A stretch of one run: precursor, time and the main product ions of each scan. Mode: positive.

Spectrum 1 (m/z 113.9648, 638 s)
<pre>
89.0034/1
90.0014/4
90.9489/31
91.0014/7
91.9497/2
92.0008/7
99.0062/7
100.0085/3
100.9443/10
108.9593/7
113.9646/100
</pre>

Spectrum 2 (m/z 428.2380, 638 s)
<pre>
83.0888/4
111.0418/3
121.1048/3
125.9639/3
135.9662/4
137.1315/4
141.9740/4
172.9609/3
197.0939/4
206.0699/3
260.9816/4
289.1504/4
290.7904/3
296.1334/5
331.2200/3
347.1903/4
386.2938/4
386.7270/4
403.2243/5
403.3432/3
408.2487/4
408.3837/4
410.2863/9
413.2144/6
421.2237/4
426.2394/15
426.3555/4
428.2382/100
</pre>

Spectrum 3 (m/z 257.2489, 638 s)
<pre>
77.0052/18
81.0722/17
89.0614/27
103.0774/18
130.9259/29
132.9753/17
133.0680/17
137.1410/19
139.9920/18
153.1601/17
172.0065/33
172.9902/18
174.9587/21
176.9470/21
178.9855/19
180.9852/17
181.0890/19
182.9730/19
189.9636/26
207.9731/39
217.1503/33
218.9904/21
219.2118/24
228.0349/17
232.1403/19
233.1364/19
240.2443/18
257.2476/100
</pre>

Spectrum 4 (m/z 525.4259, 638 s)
<pre>
111.1184/12
117.0944/13
163.0752/8
235.1775/8
267.0055/7
271.1338/13
282.8967/6
317.2741/6
327.1696/8
329.1790/11
365.2054/8
403.2284/6
440.3260/7
465.0852/7
477.0243/8
483.0917/6
506.7882/6
507.3435/9
507.4127/51
508.4156/23
509.3934/17
510.4156/7
511.4070/7
522.5956/50
523.4046/17
523.6014/31
523.9177/10
525.4257/100
</pre>

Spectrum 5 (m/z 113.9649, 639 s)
<pre>
90.9492/24
91.0022/5
92.0013/5
99.0069/3
100.0079/3
100.9443/8
101.0051/4
108.9596/4
109.0135/1
111.0180/1
113.9649/100
</pre>

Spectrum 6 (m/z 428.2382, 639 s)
<pre>
90.9350/5
121.1044/6
143.0170/5
146.9984/5
149.0468/6
167.0241/5
167.0569/11
168.9577/5
173.1326/5
184.9623/5
194.9769/5
197.0779/8
251.0702/5
259.1177/5
276.1039/5
299.1817/5
309.1152/5
313.0647/6
369.0681/6
385.2311/6
386.2174/6
388.2247/5
392.2672/6
406.2386/7
408.2689/9
410.2755/9
426.2324/8
428.2405/100
</pre>

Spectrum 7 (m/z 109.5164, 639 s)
<pre>
78.0002/24
82.9980/4
86.0081/5
87.0054/100
95.0127/4
96.0106/57
99.0145/8
105.0164/6
</pre>

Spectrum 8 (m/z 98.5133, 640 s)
<pre>
78.0001/24
82.9986/5
86.0082/6
87.0058/96
88.0058/11
96.0104/100
97.0118/11
</pre>

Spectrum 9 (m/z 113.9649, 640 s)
<pre>
87.0038/1
90.9486/30
91.0034/7
92.0013/5
93.0052/1
99.0071/4
100.0091/4
100.9448/4
102.0124/3
103.0116/2
108.0131/1
108.9606/8
111.0178/1
113.9650/100
</pre>

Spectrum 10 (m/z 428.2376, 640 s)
<pre>
97.1002/8
123.0862/7
131.0807/5
166.0551/6
167.0593/15
170.0222/4
184.1343/6
209.1572/4
218.9706/4
257.1007/5
298.2446/4
362.1310/4
366.2111/4
370.2157/5
375.7121/5
379.9661/4
383.1659/6
385.2373/8
389.2147/7
390.2330/5
394.0496/5
406.1726/6
407.3045/9
409.3765/5
410.2697/13
411.2932/4
426.2352/11
428.2398/100
</pre>

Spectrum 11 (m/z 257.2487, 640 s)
<pre>
77.0062/79
83.0874/100
88.0780/49
101.9593/58
102.0906/49
107.0745/59
109.0991/55
113.0753/51
123.0795/49
125.0632/48
134.1045/51
139.9900/49
148.9591/46
159.1300/63
172.0351/57
172.9508/49
175.9686/48
178.9602/46
180.0111/55
196.1360/69
202.9695/78
205.1618/56
206.1424/46
207.0045/48
207.9698/65
210.9735/77
234.9899/51
236.9288/60
</pre>

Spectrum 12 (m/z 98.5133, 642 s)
<pre>
77.9994/13
87.0054/100
88.0061/7
96.0105/91
97.0105/8
</pre>

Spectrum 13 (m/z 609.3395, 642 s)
<pre>
89.0638/3
97.0665/3
137.0630/4
159.1199/2
166.9808/2
189.9911/2
218.0964/2
241.1791/2
284.9158/2
286.2084/2
291.1807/2
292.1033/2
305.1021/2
317.9354/2
347.1890/4
357.2004/2
358.8592/2
410.2687/5
470.3148/2
529.3173/3
543.0896/3
564.0038/2
565.3662/2
567.4125/4
606.3931/2
607.3181/6
607.4151/5
609.3394/100
</pre>

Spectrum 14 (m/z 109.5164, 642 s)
<pre>
78.0001/21
82.9983/5
86.0078/5
87.0054/100
96.0105/54
99.0146/8
105.0154/5
</pre>

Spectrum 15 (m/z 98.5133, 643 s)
<pre>
77.9996/24
87.0055/100
88.0055/8
95.0133/4
96.0107/92
97.0106/9
</pre>

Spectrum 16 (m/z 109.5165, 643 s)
<pre>
78.0002/23
82.9974/5
86.0072/8
87.0054/100
95.0128/5
96.0104/64
99.0143/7
105.0155/6
</pre>

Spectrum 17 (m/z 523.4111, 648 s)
<pre>
95.0814/7
132.9393/7
185.1143/8
202.9643/8
211.0755/7
213.0541/8
224.0603/8
226.9479/13
229.9236/9
255.1365/9
257.1540/7
286.0623/9
331.3064/47
349.0986/9
365.2155/10
382.0697/7
399.2666/7
403.2344/11
461.2263/7
482.3385/12
486.3592/9
505.1671/9
507.4224/100
508.4209/33
509.3963/15
510.4288/10
521.3072/29
523.4072/40
</pre>

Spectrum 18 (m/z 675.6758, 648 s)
<pre>
109.1026/9
123.1140/13
144.0730/5
177.1127/10
246.0554/6
249.0453/5
252.1452/7
254.1522/7
280.2141/6
292.8628/5
303.3047/6
321.3101/8
337.0323/7
337.1112/9
338.3418/100
339.3538/20
340.3566/10
352.2413/6
375.2173/5
395.4611/6
423.1490/6
460.1138/6
479.0908/7
480.4269/6
591.6035/7
594.3513/6
664.4113/5
673.5101/8
</pre>

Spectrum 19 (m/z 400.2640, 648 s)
<pre>
75.0270/7
111.1200/7
115.9598/14
133.9723/8
166.9486/9
177.1593/6
202.9664/7
208.0022/5
209.1209/6
230.0989/5
244.9643/6
321.3174/7
331.3030/6
338.3380/28
346.9977/9
349.1169/5
356.9995/7
366.9996/11
367.2679/71
367.7708/22
375.1864/6
376.2713/6
376.7790/8
378.7749/8
380.4103/5
382.2465/5
391.2558/5
400.2626/100
</pre>

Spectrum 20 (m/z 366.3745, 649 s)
<pre>
84.9632/10
95.0873/11
101.9913/11
103.9586/10
121.0387/10
133.9757/12
149.0226/39
167.1422/10
172.9735/13
209.0784/16
221.0818/11
233.0055/11
234.0882/14
253.0309/10
257.0258/12
264.9785/12
286.7173/12
300.1254/14
308.9180/10
313.2999/11
317.9012/14
319.1670/10
321.1666/11
322.1705/10
343.1551/14
349.3485/17
350.3513/16
366.3711/100
</pre>

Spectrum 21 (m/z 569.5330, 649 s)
<pre>
97.1047/11
117.0148/7
117.0353/9
123.0409/6
131.0733/9
153.0058/11
173.1371/12
188.9717/8
192.9578/6
193.0704/7
232.1326/7
249.1505/7
253.1122/7
263.8257/7
274.9925/6
317.2544/9
343.2007/7
355.1371/7
410.2681/6
435.7072/9
479.2375/7
514.2969/7
527.0892/7
551.5267/7
566.4243/8
567.2958/10
567.3593/7
569.5312/100
</pre>

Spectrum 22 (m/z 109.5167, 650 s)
<pre>
78.0002/17
82.9982/8
86.0080/8
87.0052/100
95.0131/4
96.0106/51
99.0143/7
105.0156/5
</pre>

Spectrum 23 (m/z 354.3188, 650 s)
<pre>
75.0277/13
77.0063/20
79.0221/7
95.0168/4
99.0642/5
111.1181/5
113.0755/5
117.0770/14
127.0942/9
131.0898/13
135.0829/4
147.0886/12
218.9966/5
307.1331/6
311.1691/7
313.2929/29
314.2937/7
327.1679/9
329.1792/12
330.1815/7
331.3045/100
332.3082/23
333.3055/5
347.1902/21
348.1932/11
349.3132/13
352.2032/4
354.3215/33
</pre>

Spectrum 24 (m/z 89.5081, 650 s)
<pre>
77.9999/12
86.0078/4
87.0054/100
</pre>

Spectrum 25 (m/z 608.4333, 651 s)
<pre>
130.9754/17
168.9940/16
177.1276/42
247.9369/18
269.0816/18
305.1185/21
307.1358/25
309.1476/45
309.2733/16
310.1559/38
311.1652/64
312.1682/20
324.2865/15
327.1648/27
329.1781/82
347.1861/100
349.1891/18
351.1888/16
365.1997/35
367.1709/17
466.4604/16
567.4124/40
576.6742/16
583.4189/20
585.4191/78
586.4154/24
605.4211/22
606.3000/15
</pre>

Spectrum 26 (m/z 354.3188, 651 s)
<pre>
75.0287/15
77.0060/16
97.1022/5
99.0629/11
101.0420/4
113.0796/7
117.0734/9
131.0905/18
147.0833/6
295.2823/9
313.2936/44
329.1782/7
331.3024/100
332.3084/20
333.3104/5
338.3456/5
347.1895/21
348.1871/4
349.3142/13
354.3188/45
</pre>

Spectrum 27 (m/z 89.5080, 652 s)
<pre>
78.0000/14
86.0078/5
87.0053/100
</pre>

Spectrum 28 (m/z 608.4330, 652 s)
<pre>
85.0673/16
117.0919/30
118.0973/18
123.1202/34
137.1292/24
139.0728/28
141.1693/17
153.0016/20
165.0399/16
177.1376/20
193.0243/17
195.0991/20
207.1018/38
220.1464/16
243.0797/34
263.1608/22
311.1656/55
325.1570/22
327.1700/20
329.1779/61
342.1503/18
347.1867/79
348.1891/18
384.8378/21
556.4459/17
585.4202/100
605.4247/25
606.3894/26
</pre>

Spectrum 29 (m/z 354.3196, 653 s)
<pre>
75.0280/12
77.0071/16
85.0483/5
89.0415/6
95.0172/13
97.1049/6
99.0640/17
109.1035/6
111.0642/5
113.0778/8
117.0737/14
121.0683/7
125.1325/4
129.0713/6
131.0895/13
141.1086/6
147.0834/9
175.0093/5
219.0037/6
295.2938/7
313.2891/37
314.2958/5
327.1633/7
331.3032/100
332.3048/22
347.1852/6
349.3136/13
354.3215/48
</pre>

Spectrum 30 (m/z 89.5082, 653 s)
<pre>
78.0003/16
87.0054/100
88.0064/4
</pre>

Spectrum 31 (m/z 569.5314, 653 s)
<pre>
89.0601/7
95.0850/7
123.0824/9
124.0836/6
133.0892/6
151.0133/6
153.1632/6
192.0121/7
211.0280/7
237.0842/8
269.2261/7
274.0120/6
313.2926/8
331.3030/9
347.1833/8
349.3134/8
355.8777/8
357.2058/8
359.1779/7
411.2716/6
509.0442/6
513.2812/6
551.5105/6
566.4156/13
566.6347/10
567.2717/14
567.3172/6
569.5331/100
</pre>

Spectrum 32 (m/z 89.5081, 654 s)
<pre>
78.0003/14
87.0053/100
</pre>

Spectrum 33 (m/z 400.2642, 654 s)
<pre>
115.9628/14
119.0871/6
137.0590/8
141.0553/6
160.9481/8
177.9473/6
193.1263/7
205.0311/7
208.0151/7
228.9797/7
245.1415/8
260.9605/7
290.1377/11
311.2963/8
325.9814/10
331.3026/9
338.3399/51
339.3466/9
366.2680/11
366.9986/13
367.2679/86
367.7679/51
376.2730/19
377.0062/7
378.7712/10
379.2750/10
398.3318/13
400.2645/100
</pre>

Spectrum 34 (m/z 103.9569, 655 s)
<pre>
89.0243/98
98.5143/100
101.0069/65
</pre>

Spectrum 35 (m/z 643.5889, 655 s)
<pre>
89.0624/35
121.0143/29
133.0884/24
137.0083/25
153.0034/20
169.0258/12
171.0182/27
172.9929/15
181.0791/14
190.0321/12
210.1122/18
223.0483/12
227.1277/14
244.9397/12
256.1387/12
268.1718/12
311.1860/12
336.6768/13
339.1419/12
391.3346/12
392.3074/13
615.3434/12
640.3989/14
640.4651/14
641.3190/14
641.4180/18
641.4727/15
643.5891/100
</pre>

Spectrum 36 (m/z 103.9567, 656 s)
<pre>
87.0067/59
89.0028/45
90.0215/72
92.0035/100
103.9569/29
</pre>

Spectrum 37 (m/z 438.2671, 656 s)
<pre>
124.0847/10
127.9901/8
128.9621/8
137.1342/10
141.9553/9
155.9741/8
173.1396/16
179.0893/9
186.0042/11
214.0533/9
303.0755/8
324.1638/10
341.1393/11
387.7101/10
390.2365/12
394.2604/20
395.2205/8
396.3032/12
408.2553/29
409.2882/16
410.2711/100
411.2736/43
414.1968/19
415.0169/8
416.1922/15
419.1960/8
436.2830/8
438.2671/52
</pre>

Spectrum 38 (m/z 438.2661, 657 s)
<pre>
109.1043/14
111.1161/9
117.0687/8
121.0657/10
125.9646/7
146.9926/7
292.1353/10
307.1256/9
310.1499/10
327.0466/9
337.1910/8
357.1915/8
367.1629/9
374.1514/13
380.1743/8
386.2147/12
388.2362/10
391.1603/9
392.2658/9
394.2999/8
408.2621/17
409.2662/12
410.2166/8
410.2739/100
411.2731/43
416.1877/7
418.2012/10
438.2665/37
</pre>

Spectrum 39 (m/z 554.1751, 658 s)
<pre>
207.0331/39
209.0151/13
223.0650/98
224.0652/27
225.0445/76
226.0434/9
227.0436/8
248.9874/9
265.0186/10
266.9987/32
281.0526/28
282.0501/13
285.0096/37
286.0103/9
297.0842/19
298.3498/9
299.0622/62
300.0628/14
301.0646/8
355.0705/66
356.0728/29
357.0717/14
371.1010/100
372.1018/55
373.1001/26
550.6250/27
551.6337/68
552.6392/12
</pre>

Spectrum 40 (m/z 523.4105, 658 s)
<pre>
121.0152/11
121.0988/10
137.0122/14
166.9469/9
192.9840/10
195.1285/11
198.9961/11
206.9323/10
226.9481/15
236.9600/11
260.9663/9
273.1165/13
307.1590/9
331.3026/27
332.3094/16
349.3114/12
368.2669/9
411.2728/11
439.3177/12
440.3116/14
478.7625/12
507.4163/100
508.3631/11
508.4154/49
509.3976/28
510.3969/10
521.3160/24
523.4103/52
</pre>

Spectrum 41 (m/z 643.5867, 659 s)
<pre>
89.0613/13
102.0629/10
119.0021/14
121.0160/72
137.0095/70
140.0111/9
145.0893/9
153.0062/43
155.0174/10
171.0139/24
183.1020/11
282.8528/8
283.1230/15
287.0603/10
292.0461/9
311.1119/12
315.7211/11
373.2946/9
391.3060/45
392.3199/10
428.2412/9
448.2360/9
525.7869/9
639.4664/9
640.4376/12
640.9240/13
641.4292/28
643.5828/100
</pre>

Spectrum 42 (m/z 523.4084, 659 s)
<pre>
75.0288/8
137.0100/9
171.0468/9
190.9272/11
200.0378/10
213.0560/10
226.9495/10
248.1155/7
292.6966/9
313.2995/9
331.3033/53
366.7698/9
367.2677/16
367.7704/10
439.3147/17
440.3174/8
465.2064/8
483.3407/8
507.4167/100
508.3690/11
508.4238/53
509.3952/19
510.4012/14
521.2477/8
521.3003/17
521.3349/20
521.3957/8
523.4056/26
</pre>

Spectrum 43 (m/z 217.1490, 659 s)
<pre>
83.0839/14
87.9445/9
89.9626/8
108.9593/13
113.9604/13
131.9631/8
133.9286/100
135.9257/14
143.0522/9
146.9723/19
149.0057/11
151.9388/44
153.9422/10
155.9779/9
158.9329/11
162.1024/8
165.9699/11
169.9891/10
174.9522/21
177.9782/8
193.0718/9
194.9706/8
195.9632/18
199.1824/9
205.7842/9
206.1421/9
212.9777/11
215.2710/13
</pre>

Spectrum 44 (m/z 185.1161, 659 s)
<pre>
97.9717/33
98.9711/32
113.1101/9
114.9556/50
115.9657/25
116.9516/12
116.9743/31
117.9804/18
119.9762/14
126.9697/15
131.9718/11
132.9669/11
139.9895/10
140.0471/8
141.9594/13
142.9652/25
143.9595/40
144.9222/8
146.1107/8
148.9830/12
159.9731/19
160.9718/28
161.9715/38
162.0071/8
166.9416/12
179.9880/14
181.9504/19
185.1165/100
</pre>

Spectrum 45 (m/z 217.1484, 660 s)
<pre>
88.9568/7
90.9473/7
93.0712/7
108.9598/33
112.9781/7
130.9791/7
133.9282/100
134.9605/8
135.9276/12
140.1109/10
141.9963/7
146.9737/7
151.9073/7
151.9387/50
153.9029/10
153.9382/19
162.9718/7
173.1319/8
174.9591/10
177.9719/9
178.0067/8
185.1010/11
192.9812/7
193.9745/7
194.9738/18
204.9705/10
207.9778/8
215.1570/9
</pre>

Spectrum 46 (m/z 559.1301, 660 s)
<pre>
123.0489/37
123.1192/22
127.0409/23
153.0937/33
175.0245/25
205.0972/23
205.1929/32
220.1404/22
224.0640/25
227.0393/28
235.0167/24
239.9016/29
257.2248/22
266.0287/23
285.0959/22
299.0748/26
345.6695/24
356.0697/23
373.1022/70
413.6765/23
428.2475/23
429.2878/27
448.2566/23
449.2380/27
453.2487/27
471.3394/25
557.3044/23
559.1379/100
</pre>

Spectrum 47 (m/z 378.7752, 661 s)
<pre>
89.0638/7
108.0517/7
113.9633/7
149.1367/7
176.9420/8
190.9292/9
194.9562/8
205.9218/9
277.1652/9
282.1727/10
308.1738/10
321.3385/11
329.7784/10
335.1597/11
337.1802/9
338.3376/19
339.1836/13
347.7346/7
349.0039/11
349.3070/10
349.3796/9
355.1915/23
367.2689/100
367.7714/50
368.2675/29
368.7734/11
376.2835/8
377.1657/14
</pre>

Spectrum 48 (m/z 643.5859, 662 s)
<pre>
101.0629/8
119.0845/14
121.0147/35
137.0107/34
141.1662/14
153.0047/44
155.0025/8
155.0225/11
159.1404/8
170.9559/8
171.0160/27
175.1358/9
195.1013/9
267.1243/8
292.1240/8
297.9210/8
309.2461/8
391.3058/19
392.3080/10
416.2760/8
481.0948/10
483.3068/8
608.6994/10
640.4588/11
641.4265/24
641.5348/10
641.9287/20
643.5898/100
</pre>

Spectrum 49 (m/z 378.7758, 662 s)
<pre>
85.1042/9
123.0813/9
123.1172/8
126.0223/7
154.9771/7
195.1240/8
221.1164/7
223.1037/7
224.0956/7
227.9978/7
266.8771/11
288.8727/8
318.1784/10
324.1106/7
331.2957/10
339.1916/15
339.3599/7
340.3570/8
355.1101/7
357.1452/7
367.2684/100
367.7710/40
368.2736/11
368.3078/7
376.3274/11
376.7796/8
376.9951/7
377.1743/10
</pre>

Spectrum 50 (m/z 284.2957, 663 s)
<pre>
86.1071/5
89.0664/5
97.1052/7
100.0767/5
101.0604/12
102.0930/6
109.0617/4
111.1222/5
115.0737/5
126.0683/5
136.1212/6
139.1148/4
141.9578/6
153.9747/4
155.1051/4
156.9661/6
164.1475/5
164.9935/6
166.9814/4
203.1488/5
205.0899/5
209.0844/5
216.0094/5
225.0155/5
236.0836/4
247.2390/7
282.2871/5
284.2947/100
</pre>

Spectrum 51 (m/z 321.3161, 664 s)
<pre>
83.0864/21
96.0187/17
111.1190/16
118.9628/15
123.0810/13
124.0849/14
134.9934/14
137.1385/18
149.1344/27
158.9960/13
159.9669/19
163.0812/15
163.1557/14
177.1295/24
205.0878/13
208.8390/13
208.8796/15
237.0215/15
238.8424/15
256.0000/13
274.8538/21
279.0980/19
279.8736/14
281.1020/25
288.1054/14
297.8696/19
303.3188/17
321.3143/100
</pre>

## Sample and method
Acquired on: maXis 4G
Study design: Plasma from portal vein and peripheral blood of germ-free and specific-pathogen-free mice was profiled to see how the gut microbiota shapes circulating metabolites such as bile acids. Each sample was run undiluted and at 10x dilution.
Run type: blank
Study: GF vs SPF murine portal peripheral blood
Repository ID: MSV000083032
